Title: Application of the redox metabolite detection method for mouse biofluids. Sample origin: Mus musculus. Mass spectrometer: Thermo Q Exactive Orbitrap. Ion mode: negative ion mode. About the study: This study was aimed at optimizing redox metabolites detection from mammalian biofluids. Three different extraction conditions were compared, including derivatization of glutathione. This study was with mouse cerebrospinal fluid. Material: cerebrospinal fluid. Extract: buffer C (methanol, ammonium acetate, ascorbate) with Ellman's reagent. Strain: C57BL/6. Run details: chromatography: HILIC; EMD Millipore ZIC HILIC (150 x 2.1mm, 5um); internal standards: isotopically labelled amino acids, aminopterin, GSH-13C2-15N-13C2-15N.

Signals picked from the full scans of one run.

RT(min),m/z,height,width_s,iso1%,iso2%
0.10,255.244,1.0e5,9,-,-
0.16,157.125,6.2e5,14,-,-
0.16,94.984,2.0e5,4,-,-
0.16,94.986,6.3e4,7,-,-
0.18,116.930,5.8e5,6,-,-
0.18,115.077,3.5e5,15,-,-
0.18,121.031,3.0e5,6,-,-
0.18,89.025,2.1e5,10,-,-
0.18,129.093,1.6e5,15,9,-
0.23,91.023,8.1e5,11,-,-
0.26,100.986,2.0e5,17,-,-
0.26,166.056,1.7e5,21,-,-
0.28,116.929,6.3e5,8,-,-
0.28,95.981,1.4e5,14,-,-
0.31,135.972,9.5e5,5,-,-
0.33,143.109,6.0e5,5,-,-
0.38,116.929,5.3e5,5,-,-
0.38,165.020,1.9e5,6,-,-
0.41,91.023,8.3e5,6,-,-
0.41,143.108,6.3e5,11,-,-
0.41,129.093,1.5e5,41,-,-
0.41,95.981,1.3e5,6,-,-
0.41,151.041,1.2e5,30,-,-
0.41,147.031,8.0e4,9,-,-
0.43,135.031,2.2e5,18,-,-
0.48,115.041,1.1e5,23,-,-
0.51,91.022,8.3e5,8,-,-
0.51,115.077,3.6e5,9,-,-
0.51,166.055,2.0e5,41,-,-
0.51,101.061,1.6e5,29,7,-
0.56,135.972,1.0e6,29,-,-
0.56,116.929,5.1e5,15,-,-
0.58,94.983,8.6e4,5,-,-
0.63,91.023,8.2e5,11,-,-
0.63,157.124,6.5e5,30,-,-
0.63,76.971,2.3e5,12,-,-
0.63,87.046,1.5e5,30,-,-
0.63,128.998,1.3e5,53,-,-
0.63,96.978,9.6e4,29,-,-
0.66,117.020,1.4e5,23,-,-
0.68,95.981,1.4e5,17,-,-
0.76,94.994,5.4e4,56,-,-
0.78,143.109,6.6e5,30,-,-
0.81,95.981,1.2e5,6,-,-
0.83,89.025,2.0e5,24,-,-
0.86,256.241,2.8e5,8,-,-
0.91,135.031,1.9e5,14,-,-
0.91,96.978,9.7e4,12,-,-
0.93,91.023,8.2e5,8,-,-
0.93,115.077,3.5e5,11,-,-
0.93,117.020,1.3e5,18,-,-
0.93,93.035,1.1e5,9,-,-
0.96,135.972,9.8e5,9,-,-
0.96,121.030,3.0e5,11,-,-
0.96,87.046,1.4e5,15,-,-
0.98,94.983,8.0e4,6,-,-
1.06,115.077,3.5e5,17,-,-
1.06,171.141,3.4e5,78,-,-
1.06,135.031,2.0e5,9,-,-
1.06,128.036,1.2e5,23,-,-
1.06,80.966,1.0e5,74,-,-
1.08,91.023,8.1e5,11,-,-
1.08,121.030,2.9e5,6,-,-
1.08,76.971,2.3e5,14,-,-
1.08,89.025,2.1e5,6,-,-
1.08,100.986,2.0e5,9,-,-
1.08,101.061,1.5e5,6,-,-
1.08,93.035,1.0e5,6,-,-
1.13,88.041,9.4e4,21,-,-
1.19,93.036,1.1e5,6,-,-
1.19,255.226,5.2e4,10,-,-
1.21,166.056,1.9e5,12,-,-
1.21,100.987,1.9e5,6,-,-
1.24,227.203,6.4e5,51,-,-
1.24,129.093,1.5e5,21,-,-
1.26,121.031,2.8e5,11,-,-
1.26,135.032,1.9e5,9,-,-
1.26,101.062,1.6e5,8,-,-
1.29,135.973,1.1e6,6,-,-
1.29,96.979,9.9e4,12,-,-
1.29,147.032,8.8e4,8,-,-
1.31,157.125,6.8e5,14,-,-
1.31,128.037,1.1e5,8,-,-
1.31,128.999,1.0e5,8,-,-
1.31,227.213,6.0e4,3,-,-
1.36,206.954,8.3e4,6,-,-
1.39,91.023,8.5e5,6,-,-
1.39,100.987,2.2e5,9,-,-
1.39,147.032,1.1e5,14,-,-
1.39,128.037,1.1e5,6,-,-
1.41,188.941,1.3e5,32,-,-
1.41,94.985,9.8e4,9,-,-
1.41,114.938,5.4e4,11,-,-
1.44,166.056,2.1e5,20,-,-
1.44,237.125,1.3e5,4,-,-
1.44,94.979,7.6e4,9,-,-
1.44,80.966,6.7e4,5,-,-
1.46,255.229,1.1e5,5,16,-
1.46,281.244,7.5e4,5,19,-
1.46,135.973,9.5e5,9,-,-
